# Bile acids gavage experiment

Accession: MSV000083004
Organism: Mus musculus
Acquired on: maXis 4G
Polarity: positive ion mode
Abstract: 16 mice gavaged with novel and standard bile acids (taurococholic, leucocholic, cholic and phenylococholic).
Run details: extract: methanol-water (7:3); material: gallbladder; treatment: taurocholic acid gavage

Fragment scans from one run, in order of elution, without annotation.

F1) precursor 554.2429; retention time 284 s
148.006:233,319.255:25,337.252:44,359.248:25,377.245:50,395.258:88,413.268:156,462.267:65,484.252:127,485.248:57,500.226:26,501.217:28,502.259:200,503.259:60,518.213:31,519.238:32,520.268:148,536.239:141,537.239:58,538.270:60,539.289:46,554.244:999

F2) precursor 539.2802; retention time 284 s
148.005:999,149.004:48,337.251:93,338.258:56,359.232:100,377.243:43,378.248:41,395.255:211,396.257:99,413.265:377,414.269:84,462.263:44,484.247:384,485.249:188,502.257:216,503.258:83,520.268:92,521.265:42,521.280:43

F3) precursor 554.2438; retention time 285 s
148.006:281,199.148:32,253.193:29,337.252:45,395.249:90,413.266:115,462.263:25,484.248:109,485.253:47,500.220:39,502.256:123,503.258:54,518.226:46,520.269:83,534.213:21,536.233:188,537.234:33,538.191:35,538.280:101,539.281:26,551.203:23,554.245:999

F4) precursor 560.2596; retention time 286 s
148.011:44,201.126:52,243.182:41,295.236:50,337.257:109,393.197:41,413.267:42,462.261:68,506.231:64,524.252:43,540.318:40,550.676:44,554.252:72,555.256:55,556.240:73,557.251:57,558.225:107,560.261:999

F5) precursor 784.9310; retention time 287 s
145.102:61,201.130:53,337.261:101,340.274:63,462.268:279,463.266:160,464.295:67,480.278:339,481.241:64,481.289:91,498.288:392,499.296:74,500.299:124,501.290:53,516.294:189,517.312:107,520.262:57,522.285:56,538.278:999,539.276:115,540.284:120

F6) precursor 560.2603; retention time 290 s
121.105:28,147.118:54,148.007:37,163.115:29,180.086:32,192.107:26,253.190:30,255.175:32,288.138:27,319.237:60,337.248:37,413.260:35,487.249:28,504.257:37,506.234:56,524.233:51,541.292:28,551.187:37,558.241:84,560.258:999

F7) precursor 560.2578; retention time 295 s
149.944:36,159.077:33,159.117:85,173.142:38,203.101:46,213.157:45,216.134:36,226.074:36,226.176:36,283.243:36,309.234:34,334.848:32,347.111:36,405.749:48,505.183:35,560.259:999

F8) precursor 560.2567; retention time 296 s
108.064:47,140.077:37,142.939:42,148.006:39,155.105:32,210.917:31,227.147:35,228.190:29,249.052:43,429.294:51,457.343:31,477.066:36,506.228:49,524.231:45,534.867:30,543.165:30,558.240:39,560.259:999

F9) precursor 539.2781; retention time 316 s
108.097:53,148.007:999,197.138:57,359.230:80,364.921:50,377.250:93,395.257:101,396.257:51,399.297:50,412.244:58,413.260:351,414.256:85,462.256:59,484.250:457,485.265:143,486.265:87,502.253:264,503.260:182,520.265:215,521.235:76,521.269:80,539.270:73

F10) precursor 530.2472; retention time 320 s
147.123:80,159.119:189,175.096:61,199.147:99,208.065:213,209.133:78,213.164:97,227.141:187,227.182:65,228.149:80,234.927:60,239.178:63,240.197:60,241.162:61,295.235:64,309.247:69,319.245:121,337.249:490,399.325:65,462.265:999,463.270:67,480.270:133

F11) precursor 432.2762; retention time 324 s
123.087:134,137.027:112,137.100:120,179.099:144,240.867:138,432.275:999

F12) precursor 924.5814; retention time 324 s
462.266:143,480.271:92,498.291:74,922.009:999,923.022:165

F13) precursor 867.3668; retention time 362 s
437.189:120,453.168:999,454.165:289,455.166:144

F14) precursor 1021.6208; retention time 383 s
104.111:110,184.073:88,520.339:999,521.341:247,522.344:64,542.327:82

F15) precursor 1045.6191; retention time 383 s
104.089:43,104.112:161,184.077:281,507.236:47,520.339:858,521.343:405,522.342:86,542.317:579,543.325:172,544.334:999,545.343:214,548.277:50,566.326:131,567.318:66,568.329:53,590.328:67,1041.695:97,1042.677:86

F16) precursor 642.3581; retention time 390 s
98.064:51,106.069:72,122.065:167,140.074:144,152.073:199,161.106:46,170.083:48,175.037:46,188.092:448,190.098:50,206.106:93,220.041:92,265.257:51,276.064:49,306.986:51,337.268:62,339.288:999,340.291:112,540.306:139,541.312:55,558.321:176,559.326:49

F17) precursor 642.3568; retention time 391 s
92.056:64,104.111:74,123.065:55,134.061:75,140.075:63,141.078:80,151.078:85,152.072:166,188.093:756,201.170:62,220.034:113,224.107:100,250.040:66,339.289:999,340.289:175,432.385:57,504.986:61,540.306:210,558.324:296,559.318:139,588.353:62,606.324:63

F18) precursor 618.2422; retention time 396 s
102.093:289,104.109:655,129.101:267,146.986:487,166.942:263,228.025:379,244.020:289,252.278:276,253.180:258,269.946:344,290.978:289,305.976:999,306.989:284,313.271:508,393.976:396,396.951:271,437.193:435,457.231:426,477.986:431,478.332:353,484.253:301,539.993:913

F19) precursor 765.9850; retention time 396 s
104.111:222,121.991:67,164.081:82,183.134:67,184.075:119,225.114:67,258.116:57,287.204:54,312.986:58,353.129:61,459.247:183,497.337:85,518.319:999,519.322:188,729.292:54

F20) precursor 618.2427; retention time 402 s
106.069:221,148.010:210,152.073:289,184.076:489,229.975:285,245.936:218,279.112:228,414.952:232,415.964:218,416.944:203,463.265:239,477.976:210,481.289:232,525.290:203,540.005:999,549.229:210

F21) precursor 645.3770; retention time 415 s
97.106:50,106.067:119,108.099:52,122.059:90,124.079:75,134.059:54,140.072:64,152.072:319,171.082:55,188.093:660,206.107:61,220.038:150,250.044:83,294.079:72,341.302:999,342.252:59,342.304:489,343.301:72,542.326:175,560.327:237,561.335:52,562.337:50

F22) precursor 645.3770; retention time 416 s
103.043:62,106.069:56,122.062:64,134.060:57,140.076:64,152.073:210,153.072:47,188.092:434,189.094:85,206.104:114,220.038:95,250.048:49,276.064:40,294.069:87,341.304:999,342.312:234,542.320:80,543.320:47,560.330:152,561.347:41,608.355:55

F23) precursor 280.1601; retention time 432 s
93.040:73,121.033:166,122.038:84,136.937:45,149.025:999,150.027:117,229.985:42

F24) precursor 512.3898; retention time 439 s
80.055:65,81.077:121,84.089:72,102.095:410,123.120:194,127.015:67,128.116:71,133.101:76,135.115:70,140.066:66,166.158:78,179.077:68,184.074:116,209.080:117,212.939:70,255.102:70,255.231:833,256.236:293,312.291:999,313.281:146,509.292:64,512.387:164

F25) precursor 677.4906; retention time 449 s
184.074:412,185.074:42,375.201:45,375.250:999,376.244:217

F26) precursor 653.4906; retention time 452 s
129.057:45,175.029:47,219.102:63,225.103:52,268.286:55,305.142:51,321.233:59,323.248:113,325.093:53,325.118:63,325.232:999,326.236:165,327.238:83,332.880:51,351.250:662,352.248:145,353.252:79,359.037:47

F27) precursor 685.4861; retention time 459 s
149.130:62,207.097:77,219.209:169,237.223:575,238.223:104,255.231:103,311.257:302,312.257:68,329.266:240,330.272:111,351.247:511,352.255:999,353.255:964,354.262:282,355.262:84,357.150:144,357.229:129,359.157:106,383.188:127,385.184:477,386.193:241,387.183:147

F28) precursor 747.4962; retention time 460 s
90.980:195,135.006:64,137.056:52,138.062:51,184.076:92,184.953:93,191.166:48,193.194:63,195.075:71,199.962:57,237.110:58,268.061:59,311.264:47,351.198:47,351.247:999,352.255:283,359.027:84,385.178:86,422.348:55,423.248:54,645.362:50

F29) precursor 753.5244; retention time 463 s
121.062:49,146.983:68,161.102:52,184.075:200,209.076:55,311.154:58,349.160:57,351.180:48,351.242:74,424.998:47,425.263:999,426.267:181,427.264:94,480.276:55,615.499:48

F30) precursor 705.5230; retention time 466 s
184.074:163,351.249:750,352.250:129,377.264:999,378.267:260

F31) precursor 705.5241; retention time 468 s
184.076:260,351.249:875,352.252:166,377.264:999,378.270:267

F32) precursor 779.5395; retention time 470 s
135.001:49,146.985:72,184.076:210,208.001:50,218.930:51,227.167:54,231.019:47,306.966:47,333.236:58,351.140:52,377.271:57,378.261:91,382.191:53,391.149:49,401.264:999,402.269:200,423.207:60,425.205:123,425.264:613,426.220:68,426.260:107,693.982:50

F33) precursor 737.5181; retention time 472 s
184.074:308,245.226:243,246.229:45,263.237:380,264.241:116,313.096:75,335.168:74,337.274:203,338.277:57,355.280:51,377.264:520,378.267:999,379.272:777,380.275:259,383.243:97,384.238:73,409.199:80,411.202:328,412.208:84,413.200:193,414.204:54,735.569:55

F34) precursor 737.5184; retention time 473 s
184.074:389,185.074:73,245.225:274,263.238:559,264.239:164,313.094:67,337.271:105,338.274:116,355.283:70,377.265:619,378.267:935,379.272:999,380.277:262,383.242:191,383.747:59,385.190:74,385.242:59,409.195:143,411.202:408,412.202:127,413.200:250,734.565:99

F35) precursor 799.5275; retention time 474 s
184.075:143,377.266:999,378.264:224

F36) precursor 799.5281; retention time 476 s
184.073:163,185.076:43,377.265:999,378.269:175

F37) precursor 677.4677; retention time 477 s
184.073:458,323.194:999,324.200:319,325.157:45,377.266:62

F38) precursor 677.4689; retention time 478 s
184.071:503,323.154:62,323.196:999,324.196:260,377.261:101

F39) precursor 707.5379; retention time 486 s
184.074:223,377.264:999,378.267:175

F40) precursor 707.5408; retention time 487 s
184.076:167,353.261:53,377.195:41,377.264:999,378.267:331

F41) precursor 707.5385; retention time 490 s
125.010:41,184.075:370,351.255:44,352.251:56,353.260:73,377.264:999,378.267:233

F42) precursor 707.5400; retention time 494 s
184.075:98,353.265:724,354.270:91,377.265:999,378.267:217,379.278:505,380.286:78

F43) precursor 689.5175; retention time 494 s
82.081:88,95.090:68,96.094:74,123.086:67,179.040:68,184.077:76,205.081:73,239.236:255,266.246:70,313.272:366,331.287:108,353.215:72,353.265:718,354.270:971,355.274:999,356.271:387,357.191:83,357.274:73,463.232:81,479.249:157,480.254:85,625.440:76

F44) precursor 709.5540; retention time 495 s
353.265:999,354.266:200,377.265:306,378.268:68,379.280:760,380.284:190

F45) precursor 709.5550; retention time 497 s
353.265:999,354.269:197,377.266:66,379.280:765,380.284:177

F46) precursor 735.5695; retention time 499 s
184.074:306,377.263:153,378.265:49,379.279:999,380.283:225

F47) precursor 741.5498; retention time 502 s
265.253:87,339.289:44,379.279:536,380.283:999,381.285:824,382.289:191,413.217:105,415.212:48

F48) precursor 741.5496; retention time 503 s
265.255:75,339.291:51,379.280:596,380.284:999,381.288:722,382.293:257,413.217:96,415.218:64

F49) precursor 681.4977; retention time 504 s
184.074:169,325.209:999,326.215:110,327.217:42,379.288:67,679.419:98

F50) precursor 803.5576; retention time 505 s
90.981:51,133.088:58,184.072:337,185.072:54,253.110:42,379.281:999,380.283:189,401.258:43

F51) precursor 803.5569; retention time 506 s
90.983:52,184.074:518,190.154:41,191.127:42,283.263:72,379.280:999,380.283:336,381.288:73,401.270:57,413.218:60,449.212:48

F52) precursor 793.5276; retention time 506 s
82.951:49,87.048:59,101.055:72,123.053:69,141.165:54,145.122:60,184.075:999,185.077:70,186.078:72,187.134:54,191.051:53,313.281:53,379.278:132,380.281:57,437.142:57,437.195:210,438.194:55,439.188:50,439.226:54,439.318:54,605.556:53,606.558:83

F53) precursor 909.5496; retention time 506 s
129.088:50,133.086:42,196.871:49,219.165:45,265.250:125,283.018:71,284.026:58,325.226:42,366.292:40,414.217:77,532.126:47,553.254:999,554.259:402,555.256:56,555.295:52,723.505:41,909.551:63

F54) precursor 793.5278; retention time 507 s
133.088:72,145.125:87,147.107:124,155.181:52,158.098:61,161.099:58,184.074:999,185.076:140,191.112:56,191.131:108,229.144:53,266.165:53,352.275:59,379.275:53,436.332:67,437.181:55,437.207:93,438.206:75,476.397:53,605.541:99,606.543:94,611.467:64

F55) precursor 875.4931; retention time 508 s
87.045:52,158.966:165,162.053:48,162.906:238,165.099:51,177.122:51,184.075:335,197.077:62,235.157:58,337.236:45,379.281:999,380.281:466,381.294:117,473.146:66,478.257:46,553.274:57,625.520:59,809.606:59,860.580:50

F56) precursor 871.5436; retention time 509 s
87.044:55,90.980:42,111.007:50,133.093:56,158.965:137,162.915:76,177.113:46,181.081:41,184.078:143,205.139:86,284.117:54,299.157:43,375.223:49,377.262:76,379.279:999,380.285:270,471.284:50

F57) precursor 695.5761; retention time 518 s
135.002:52,137.093:57,145.048:54,184.068:101,204.066:71,209.080:61,239.151:57,267.127:61,270.976:124,312.287:71,335.109:57,339.140:109,339.183:156,339.284:839,340.144:130,340.288:119,364.278:57,367.277:57,369.142:59,379.280:999,380.282:285,381.292:65

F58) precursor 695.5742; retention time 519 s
105.096:65,131.113:64,133.086:61,135.007:190,142.939:62,145.120:111,148.112:60,179.080:63,184.073:103,189.012:65,209.092:70,216.936:61,258.938:60,277.155:103,309.276:219,337.275:97,339.287:999,340.285:138,379.280:936,380.283:230,381.284:70,441.197:61

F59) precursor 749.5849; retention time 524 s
184.073:126,379.280:885,380.283:201,393.295:999,394.299:308,395.302:43

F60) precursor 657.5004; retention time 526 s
301.210:999,302.213:166,379.279:116

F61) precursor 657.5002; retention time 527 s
301.209:999,302.212:150,327.220:41,377.237:40,379.277:105

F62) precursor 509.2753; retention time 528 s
110.036:51,111.053:67,132.986:54,133.100:49,170.981:51,179.109:51,193.086:61,209.075:61,223.095:61,237.152:72,252.266:55,253.111:59,257.241:61,277.131:66,327.211:56,337.152:53,348.157:55,444.240:55,449.221:54,453.206:112,454.224:73,509.271:999

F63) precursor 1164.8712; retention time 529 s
547.167:57,749.503:105,806.552:95,807.552:51,808.483:137,808.577:999,809.583:656,810.585:188,811.575:58,1126.404:57
